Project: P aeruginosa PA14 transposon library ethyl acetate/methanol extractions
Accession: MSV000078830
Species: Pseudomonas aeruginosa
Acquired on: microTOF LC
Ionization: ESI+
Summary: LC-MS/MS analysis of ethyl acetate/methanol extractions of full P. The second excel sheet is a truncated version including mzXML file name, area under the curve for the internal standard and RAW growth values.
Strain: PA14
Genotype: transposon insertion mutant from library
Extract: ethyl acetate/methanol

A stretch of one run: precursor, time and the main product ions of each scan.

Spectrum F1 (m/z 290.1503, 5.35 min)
147.062=3%, 175.062=21%, 176.066=5%, 187.060=5%
188.070=14%, 189.079=5%, 203.088=4%, 245.106=9%
287.183=3%, 288.195=100%

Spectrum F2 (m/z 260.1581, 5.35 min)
146.059=57%, 147.067=77%, 148.069=22%, 162.051=18%
172.076=19%, 175.062=100%, 176.061=47%, 186.050=20%
188.069=57%, 199.099=25%

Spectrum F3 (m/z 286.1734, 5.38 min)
146.061=44%, 175.063=70%, 176.063=42%, 186.051=100%
188.071=16%, 189.076=21%, 198.084=13%, 201.083=18%
202.087=23%, 215.084=17%

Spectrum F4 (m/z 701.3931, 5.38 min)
211.131=51%, 315.108=100%, 316.106=21%, 333.113=32%
373.175=14%, 409.293=78%, 410.293=42%, 503.240=21%
531.286=14%, 555.351=42%

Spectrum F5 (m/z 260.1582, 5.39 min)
130.054=12%, 147.070=14%, 159.079=10%, 172.093=13%
175.063=100%, 176.058=13%, 186.052=42%, 188.073=20%
201.074=10%, 258.156=14%

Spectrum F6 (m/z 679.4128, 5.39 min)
135.118=16%, 153.053=11%, 153.127=59%, 163.146=42%
171.064=10%, 171.139=72%, 181.158=100%, 199.168=63%
239.094=13%, 293.125=10%

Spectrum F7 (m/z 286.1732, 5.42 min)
129.067=10%, 146.060=37%, 147.068=12%, 162.051=11%
175.062=59%, 176.064=16%, 186.055=100%, 188.068=52%
202.083=11%, 214.089=8%

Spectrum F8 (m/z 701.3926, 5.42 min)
171.141=17%, 263.048=20%, 315.102=79%, 333.115=32%
357.190=17%, 409.297=100%, 410.293=28%, 503.255=26%
555.350=24%, 556.350=17%

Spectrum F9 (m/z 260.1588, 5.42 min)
83.088=17%, 146.059=15%, 147.076=34%, 159.053=21%
174.047=17%, 175.065=100%, 176.065=21%, 188.037=13%
218.943=13%, 258.147=14%

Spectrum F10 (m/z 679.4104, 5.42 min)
107.087=13%, 135.114=13%, 153.126=66%, 154.127=20%
163.150=30%, 171.137=61%, 181.159=100%, 182.156=14%
199.169=73%, 239.094=17%

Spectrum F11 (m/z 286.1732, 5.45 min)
146.057=15%, 147.072=23%, 175.063=83%, 176.065=29%
186.055=100%, 187.053=13%, 188.069=20%, 200.069=25%
201.079=16%, 202.087=15%

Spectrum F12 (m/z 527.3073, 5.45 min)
169.049=19%, 187.058=23%, 211.129=80%, 212.130=27%
317.109=14%, 357.187=100%, 358.180=24%, 381.259=97%
382.261=43%, 509.311=16%

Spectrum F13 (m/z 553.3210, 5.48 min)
211.129=52%, 212.131=48%, 289.010=21%, 326.002=20%
341.100=25%, 357.186=100%, 396.171=26%, 407.276=86%
550.685=18%, 551.369=20%

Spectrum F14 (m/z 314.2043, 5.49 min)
147.070=14%, 175.064=40%, 176.071=13%, 186.059=15%
188.068=38%, 200.080=16%, 227.082=12%, 245.105=12%
312.188=20%, 314.208=100%

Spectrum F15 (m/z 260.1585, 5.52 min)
147.066=48%, 159.074=13%, 162.047=13%, 167.022=12%
174.055=19%, 175.063=100%, 176.068=21%, 186.057=28%
187.049=13%, 188.069=44%

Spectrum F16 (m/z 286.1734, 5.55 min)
146.053=31%, 147.062=14%, 159.065=16%, 175.063=84%
176.070=17%, 186.055=100%, 187.054=14%, 188.070=36%
189.068=12%, 202.081=23%

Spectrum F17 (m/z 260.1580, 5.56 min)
119.072=14%, 147.067=23%, 159.062=10%, 162.059=13%
175.061=100%, 176.070=18%, 186.059=24%, 188.062=35%
189.085=10%, 207.055=13%

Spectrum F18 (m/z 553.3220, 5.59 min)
187.055=17%, 211.127=53%, 212.137=12%, 239.158=14%
281.046=11%, 357.189=100%, 358.184=27%, 407.278=100%
408.283=18%, 409.281=13%

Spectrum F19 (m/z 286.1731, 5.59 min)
146.059=13%, 147.067=8%, 170.059=8%, 172.071=8%
175.061=57%, 186.053=100%, 187.058=13%, 188.070=42%
189.065=8%, 202.083=10%

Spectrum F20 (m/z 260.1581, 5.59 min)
130.068=7%, 147.069=15%, 148.070=7%, 167.038=7%
175.064=100%, 175.868=8%, 176.071=16%, 187.050=8%
188.069=23%, 246.108=8%

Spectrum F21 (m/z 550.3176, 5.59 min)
153.126=19%, 161.129=17%, 187.055=15%, 211.130=36%
221.108=11%, 235.095=12%, 272.131=11%, 357.192=71%
391.153=11%, 407.274=100%

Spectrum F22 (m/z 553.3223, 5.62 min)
187.055=17%, 211.128=78%, 237.147=19%, 238.154=17%
283.252=24%, 357.189=93%, 358.188=37%, 407.278=100%
408.276=35%, 409.282=45%

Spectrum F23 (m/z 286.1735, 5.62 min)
146.057=13%, 147.065=19%, 175.063=72%, 176.067=18%
186.055=100%, 187.053=23%, 188.075=23%, 189.076=14%
201.069=9%, 202.089=21%

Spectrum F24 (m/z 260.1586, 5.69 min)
130.061=5%, 141.019=5%, 147.069=20%, 172.051=7%
175.064=32%, 186.047=5%, 188.072=6%, 190.083=8%
245.105=5%, 260.162=100%

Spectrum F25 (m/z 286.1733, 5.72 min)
146.059=21%, 147.066=9%, 174.055=16%, 175.063=64%
176.072=22%, 186.053=100%, 187.056=8%, 188.065=11%
200.070=16%, 202.082=16%

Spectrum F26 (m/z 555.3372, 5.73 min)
169.046=37%, 211.129=100%, 239.167=49%, 357.190=34%
385.227=21%, 407.279=37%, 409.291=50%, 410.294=24%
411.207=26%, 553.342=46%

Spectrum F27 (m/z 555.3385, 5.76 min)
169.047=32%, 211.129=89%, 213.051=16%, 259.115=17%
357.184=100%, 358.198=16%, 385.213=32%, 407.280=20%
409.290=88%, 553.332=26%

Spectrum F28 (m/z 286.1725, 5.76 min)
146.060=31%, 174.056=17%, 175.061=80%, 184.068=17%
186.052=100%, 187.057=17%, 188.071=26%, 189.075=15%
198.093=24%, 200.070=15%

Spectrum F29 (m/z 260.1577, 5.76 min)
106.034=19%, 118.069=21%, 134.046=20%, 146.063=36%
147.065=53%, 175.059=100%, 176.065=47%, 186.053=40%
195.072=19%, 247.099=19%

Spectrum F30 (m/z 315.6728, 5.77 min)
120.972=21%, 175.065=100%, 186.049=32%, 189.079=19%
200.080=19%, 231.056=19%, 237.112=18%, 273.142=17%
289.107=21%, 291.137=17%

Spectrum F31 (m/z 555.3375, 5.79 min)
187.052=20%, 211.129=54%, 239.162=22%, 273.137=14%
357.186=69%, 358.199=16%, 385.220=35%, 386.232=11%
409.291=100%, 410.294=29%

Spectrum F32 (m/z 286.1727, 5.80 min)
146.052=11%, 147.062=9%, 175.061=68%, 176.061=13%
186.051=60%, 187.066=7%, 188.070=21%, 201.073=5%
202.087=15%, 286.175=100%

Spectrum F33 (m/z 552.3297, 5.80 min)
116.981=17%, 211.129=54%, 239.164=18%, 245.033=18%
287.118=16%, 305.125=17%, 357.192=88%, 385.220=28%
409.172=22%, 409.290=100%

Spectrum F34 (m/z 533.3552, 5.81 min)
109.101=7%, 125.096=8%, 135.117=31%, 153.127=75%
154.127=9%, 163.147=67%, 171.136=33%, 181.157=100%
182.158=15%, 199.170=44%

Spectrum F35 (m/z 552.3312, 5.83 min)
124.987=11%, 153.124=11%, 211.130=36%, 273.136=24%
305.124=16%, 357.188=69%, 383.247=11%, 385.220=31%
409.289=100%, 443.256=10%

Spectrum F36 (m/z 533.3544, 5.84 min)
97.064=9%, 111.117=7%, 135.115=33%, 153.126=56%
154.129=9%, 163.148=43%, 164.150=9%, 171.137=29%
181.157=100%, 199.168=38%

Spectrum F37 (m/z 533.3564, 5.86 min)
85.063=10%, 97.101=18%, 121.103=11%, 135.115=22%
153.126=93%, 163.147=45%, 164.151=13%, 171.139=23%
181.157=100%, 199.170=38%

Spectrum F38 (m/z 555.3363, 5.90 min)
211.135=55%, 239.164=37%, 293.109=14%, 357.186=100%
358.195=32%, 385.218=35%, 386.249=15%, 409.293=87%
410.291=31%, 519.322=15%

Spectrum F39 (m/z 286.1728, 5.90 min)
132.039=8%, 147.069=20%, 159.067=11%, 162.050=10%
174.055=12%, 175.063=79%, 176.066=13%, 186.054=100%
188.072=19%, 200.074=24%

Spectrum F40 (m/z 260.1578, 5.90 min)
118.066=13%, 146.058=28%, 147.059=13%, 173.073=14%
175.059=100%, 176.071=14%, 186.050=28%, 188.070=57%
224.095=19%, 244.162=28%

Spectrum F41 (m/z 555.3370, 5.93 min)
161.127=19%, 187.057=25%, 211.128=86%, 239.160=61%
301.100=22%, 357.186=100%, 358.202=19%, 385.214=34%
409.297=89%, 410.296=41%

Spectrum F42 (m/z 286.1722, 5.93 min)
146.059=58%, 172.084=11%, 174.050=13%, 175.061=74%
176.064=14%, 186.053=100%, 187.064=19%, 188.071=28%
189.074=17%, 200.072=17%

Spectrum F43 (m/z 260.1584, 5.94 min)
96.080=19%, 130.061=19%, 146.059=18%, 147.067=29%
159.070=16%, 175.059=100%, 186.053=35%, 188.073=24%
202.090=18%, 204.094=17%

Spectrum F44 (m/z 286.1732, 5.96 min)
146.061=37%, 147.064=9%, 159.070=10%, 174.055=16%
175.062=76%, 186.053=100%, 187.058=15%, 188.068=52%
201.079=10%, 202.087=12%

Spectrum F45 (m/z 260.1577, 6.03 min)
130.061=14%, 134.068=12%, 146.055=32%, 147.060=11%
175.062=100%, 176.062=16%, 186.053=31%, 188.070=14%
189.074=25%, 216.976=11%

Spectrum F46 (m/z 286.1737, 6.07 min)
146.058=16%, 147.068=20%, 175.062=47%, 176.071=19%
186.055=100%, 187.059=13%, 188.070=29%, 200.067=11%
202.080=14%, 284.143=8%

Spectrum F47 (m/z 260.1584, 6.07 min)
120.042=17%, 133.051=16%, 146.058=59%, 147.069=47%
148.069=15%, 175.061=100%, 176.067=52%, 188.071=41%
202.078=18%, 244.172=20%

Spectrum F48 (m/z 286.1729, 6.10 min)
118.066=8%, 146.061=13%, 158.059=8%, 159.062=8%
175.062=51%, 176.073=12%, 186.055=100%, 187.053=13%
188.073=15%, 200.073=10%

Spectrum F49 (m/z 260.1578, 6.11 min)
146.062=14%, 162.059=17%, 163.067=14%, 175.062=100%
176.064=38%, 184.068=14%, 186.053=27%, 188.079=30%
192.110=21%, 210.075=15%

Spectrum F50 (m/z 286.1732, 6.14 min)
145.044=9%, 147.069=11%, 159.062=8%, 175.063=60%
176.071=9%, 186.053=100%, 188.068=54%, 198.093=10%
200.065=12%, 202.078=12%

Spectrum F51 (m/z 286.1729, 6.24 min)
146.061=21%, 147.062=14%, 172.071=10%, 175.060=100%
186.055=93%, 187.056=12%, 188.070=19%, 192.065=10%
201.075=18%, 202.087=33%

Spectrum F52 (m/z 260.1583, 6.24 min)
93.059=23%, 118.080=21%, 146.059=15%, 147.070=36%
161.046=19%, 175.061=100%, 176.058=23%, 177.070=26%
188.075=21%, 202.087=18%

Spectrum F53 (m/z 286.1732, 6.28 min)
119.066=9%, 146.059=11%, 147.064=20%, 175.063=90%
186.056=100%, 187.060=22%, 188.072=42%, 189.076=21%
201.079=12%, 202.084=37%

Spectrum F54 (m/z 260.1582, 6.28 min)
146.059=5%, 147.068=14%, 148.069=6%, 173.076=5%
175.061=20%, 176.070=10%, 186.054=7%, 188.067=13%
258.146=6%, 260.161=100%

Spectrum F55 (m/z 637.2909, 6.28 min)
147.116=17%, 151.007=12%, 239.050=18%, 295.102=10%
337.016=72%, 393.088=43%, 469.108=16%, 525.177=32%
581.240=100%, 582.234=26%

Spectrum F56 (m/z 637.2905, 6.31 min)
147.115=31%, 163.018=16%, 239.046=19%, 337.022=64%
338.022=21%, 393.084=47%, 469.116=20%, 525.174=62%
581.243=100%, 582.244=34%

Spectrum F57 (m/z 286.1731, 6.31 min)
147.065=15%, 175.060=54%, 176.067=15%, 186.055=100%
187.053=23%, 188.071=29%, 189.078=12%, 198.084=11%
202.079=17%, 242.254=10%

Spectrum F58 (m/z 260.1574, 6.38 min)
130.063=18%, 146.052=32%, 147.066=23%, 151.109=14%
175.061=100%, 176.072=14%, 186.051=34%, 188.072=38%
189.074=28%, 232.094=17%

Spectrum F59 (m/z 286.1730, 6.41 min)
146.061=15%, 154.062=13%, 159.068=17%, 175.061=78%
176.062=14%, 184.076=11%, 186.055=100%, 188.066=20%
202.086=14%, 230.156=12%

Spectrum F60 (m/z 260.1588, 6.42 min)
146.059=11%, 147.064=11%, 161.038=10%, 175.061=100%
176.062=20%, 186.053=53%, 188.076=11%, 202.083=12%
255.180=12%, 258.151=23%
